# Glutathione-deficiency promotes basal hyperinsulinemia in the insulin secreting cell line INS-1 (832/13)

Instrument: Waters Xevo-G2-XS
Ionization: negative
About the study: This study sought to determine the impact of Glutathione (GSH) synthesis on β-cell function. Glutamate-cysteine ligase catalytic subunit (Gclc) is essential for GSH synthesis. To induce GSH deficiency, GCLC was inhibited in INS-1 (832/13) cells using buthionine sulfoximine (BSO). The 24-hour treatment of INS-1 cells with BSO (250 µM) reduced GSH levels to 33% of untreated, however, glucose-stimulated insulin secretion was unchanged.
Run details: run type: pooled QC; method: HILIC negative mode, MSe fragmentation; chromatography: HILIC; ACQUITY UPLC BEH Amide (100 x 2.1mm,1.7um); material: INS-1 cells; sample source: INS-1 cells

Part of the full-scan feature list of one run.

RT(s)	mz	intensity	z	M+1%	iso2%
47	744.552	9.3e5	-	-	-
47	830.591	7.9e5	1	45	-
47	714.508	4.1e5	1	38	-
47	812.545	1.0e5	-	-	-
47	712.491	7.9e4	1	51	-
48	716.522	1.3e6	-	-	-
53	819.519	7.4e5	1	45	-
53	157.122	2.9e5	-	-	-
54	796.528	1.1e5	-	-	-
57	143.107	4.3e6	1	7	-
57	874.655	5.3e5	1	41	-
57	900.669	2.6e5	1	44	-
57	924.670	2.6e5	1	44	-
57	902.686	2.6e5	1	41	-
57	771.530	2.2e5	-	-	-
57	950.688	1.8e5	1	48	64
57	309.205	1.8e5	1	13	-
57	928.701	1.3e5	1	48	15
57	872.636	8.1e4	1	42	-
62	555.271	2.4e5	-	-	-
62	823.561	8.9e4	-	-	-
65	293.176	1.6e5	1	15	-
68	80.916	2.1e5	-	-	-
68	78.917	1.6e5	-	-	-
72	890.591	1.1e5	-	-	-
73	296.083	2.4e5	1	11	4
73	342.087	1.2e5	1	13	5
73	345.154	1.1e5	1	15	3
74	134.046	8.9e5	1	5	-
74	892.607	1.5e5	-	-	-
75	171.102	8.0e4	1	9	-
76	793.556	3.8e5	-	-	-
78	866.592	7.7e5	1	40	-
78	868.607	4.6e5	1	37	-
79	864.578	3.1e5	1	44	-
82	840.577	1.2e6	1	42	-
82	122.974	1.4e5	-	-	-
87	166.051	2.9e5	1	7	1
89	842.589	4.5e5	-	-	-
92	555.271	2.4e5	1	21	-
93	801.559	7.1e4	-	-	-
95	747.516	6.4e5	-	-	-
96	767.543	7.7e5	-	-	-
97	134.046	5.5e5	1	4	-
98	283.263	1.9e5	-	-	-
104	242.174	2.9e5	1	11	1
105	791.556	1.1e6	-	-	-
105	804.574	9.7e5	-	-	-
105	790.838	9.2e4	-	-	-
106	744.553	8.8e5	1	33	-
107	716.522	1.7e6	1	30	6
107	776.544	1.6e6	-	-	-
107	730.539	9.8e4	-	-	-
111	688.493	2.2e5	1	32	-
113	690.504	8.3e4	1	32	7
122	555.272	2.1e5	1	20	14
127	509.287	5.3e5	1	20	-
130	483.273	1.2e5	1	21	5
131	507.273	1.1e5	-	-	-
133	772.533	8.0e5	1	44	-
133	774.542	6.0e5	1	37	-
133	892.607	4.3e5	1	41	-
133	878.592	2.9e5	1	39	-
133	890.595	2.6e5	1	47	-
133	894.621	2.5e5	1	38	26
133	820.588	2.4e5	1	32	19
133	876.579	1.9e5	1	46	-
133	880.609	1.7e5	1	39	26
133	481.255	1.0e5	1	22	-
134	748.526	2.1e6	1	40	29
134	866.592	1.6e6	1	44	-
134	746.514	1.5e6	1	46	-
134	792.558	1.3e6	1	39	-
134	868.607	1.2e6	1	37	14
134	852.576	1.0e6	1	40	-
134	794.570	9.5e5	1	34	13
134	864.576	8.3e5	1	43	-
134	854.591	7.8e5	1	37	16
134	850.563	5.0e5	1	44	-
135	840.577	2.9e6	1	42	27
135	722.513	1.9e6	1	37	10
135	826.561	1.7e6	1	40	30
135	838.561	2.4e5	1	41	-
135	721.488	1.7e5	-	-	-
135	824.554	1.6e5	-	-	-
135	720.496	1.3e5	-	-	-
135	780.555	1.3e5	1	38	29
136	788.530	2.0e6	1	39	-
136	844.606	1.7e6	1	40	13
136	770.570	1.2e6	1	38	-
136	830.592	1.2e6	1	37	13
136	786.513	1.7e5	1	41	-
136	766.818	1.2e5	-	-	-
136	812.544	1.0e5	1	41	-
137	766.540	3.4e6	1	40	25
137	764.528	2.7e6	1	37	-
137	816.576	2.0e6	1	39	-
137	742.542	1.4e6	1	33	-
137	802.566	1.2e6	1	34	-
137	814.560	2.0e5	1	37	-
137	756.556	1.3e5	1	36	-
137	800.551	1.2e5	-	-	-
137	764.806	9.5e4	-	-	-
137	697.483	9.0e4	-	-	-
138	818.591	2.7e6	1	41	-
138	762.513	2.1e6	1	39	-
138	804.574	1.9e6	1	35	-
138	744.556	1.8e6	1	34	-
138	738.508	1.3e6	1	33	22
138	736.495	4.0e5	1	37	-
138	760.498	2.8e5	1	40	-
138	699.497	1.4e5	-	-	-
138	790.836	1.1e5	-	-	-
138	775.535	9.2e4	-	-	-
138	728.526	9.2e4	1	38	-
138	758.569	8.3e4	1	37	-
139	716.524	2.1e6	1	34	7
139	776.544	2.0e6	1	37	9
139	730.539	2.2e5	1	34	-
139	671.466	1.7e5	1	50	-
139	700.501	1.2e5	1	32	-
139	716.796	8.9e4	-	-	-
140	714.509	3.2e5	1	35	-
140	748.518	3.0e5	-	-	-
140	688.493	2.7e5	1	29	-
140	702.509	8.4e4	1	34	-
140	645.449	8.1e4	1	34	8
141	690.507	1.6e5	1	33	8
143	528.272	8.5e4	1	25	-
144	118.039	2.7e5	-	-	-
145	154.946	7.4e4	-	-	-
145	172.957	7.4e4	-	-	-
146	94.979	1.1e5	-	-	-
150	134.046	2.9e6	1	5	-
150	213.077	9.6e4	-	-	-
152	555.271	1.9e5	-	-	-
153	212.074	1.1e6	-	-	-
153	243.061	1.2e5	-	-	-
155	759.567	8.6e4	1	40	-
157	685.530	4.0e5	1	32	-
157	687.545	1.5e5	1	30	6
157	766.529	8.2e4	-	-	-
158	735.522	3.5e5	1	34	66
158	492.346	1.2e5	1	22	4
158	794.553	7.7e4	1	40	32
160	302.067	1.1e6	1	9	27
160	312.099	5.6e5	-	-	-
160	311.098	2.8e5	-	-	-
160	314.095	1.4e5	-	-	-
160	555.272	9.7e4	-	-	-
160	313.095	8.4e4	-	-	-
160	910.582	8.1e4	-	-	-
162	509.290	2.9e5	1	20	-
162	884.569	7.5e4	1	47	18
163	950.582	8.8e4	1	46	-
163	952.594	8.6e4	1	46	-
164	926.577	1.4e5	1	44	-
164	928.595	1.3e5	1	41	13
164	924.564	1.1e5	1	47	-
165	483.272	8.7e4	-	-	-
166	464.315	2.0e5	1	20	3
168	462.297	2.1e5	1	21	-
168	602.301	1.4e5	1	27	-
168	552.309	1.1e5	1	26	-
168	604.310	1.0e5	1	27	-
168	685.531	9.3e4	1	36	-
168	735.522	7.9e4	1	39	-
169	578.303	7.8e5	1	22	40
169	528.308	6.3e5	1	20	-
169	500.279	1.4e5	1	23	-
170	558.327	1.9e6	1	20	22
170	508.339	1.0e6	1	19	3
170	436.281	5.9e5	1	17	2
171	556.315	2.0e6	1	20	-
171	506.324	1.4e6	1	19	-
171	893.556	1.0e5	1	50	-
171	556.556	7.8e4	-	-	-
172	554.303	4.9e5	1	20	-
172	832.515	8.3e4	-	-	-
173	162.042	1.7e6	1	5	-
173	834.532	1.1e6	1	42	-
173	836.545	4.7e5	1	33	16
173	504.309	3.4e5	-	-	-
173	869.554	2.5e5	1	41	-
173	810.530	1.8e5	1	39	-
173	119.035	1.0e5	1	5	-
173	895.567	8.4e4	1	43	53
173	808.517	8.3e4	1	43	-
174	530.303	2.4e6	1	19	28
174	480.311	1.8e6	1	18	2
174	909.553	5.9e5	1	43	-
174	528.297	5.1e5	1	18	-
174	907.540	3.0e5	1	48	-
174	867.545	1.5e5	1	47	-
174	530.534	9.9e4	-	-	-
174	480.531	7.4e4	-	-	-
176	883.540	6.0e6	1	54	-
176	885.555	5.5e6	1	44	11
176	524.278	6.8e5	1	21	26
176	883.838	3.2e5	1	10	-
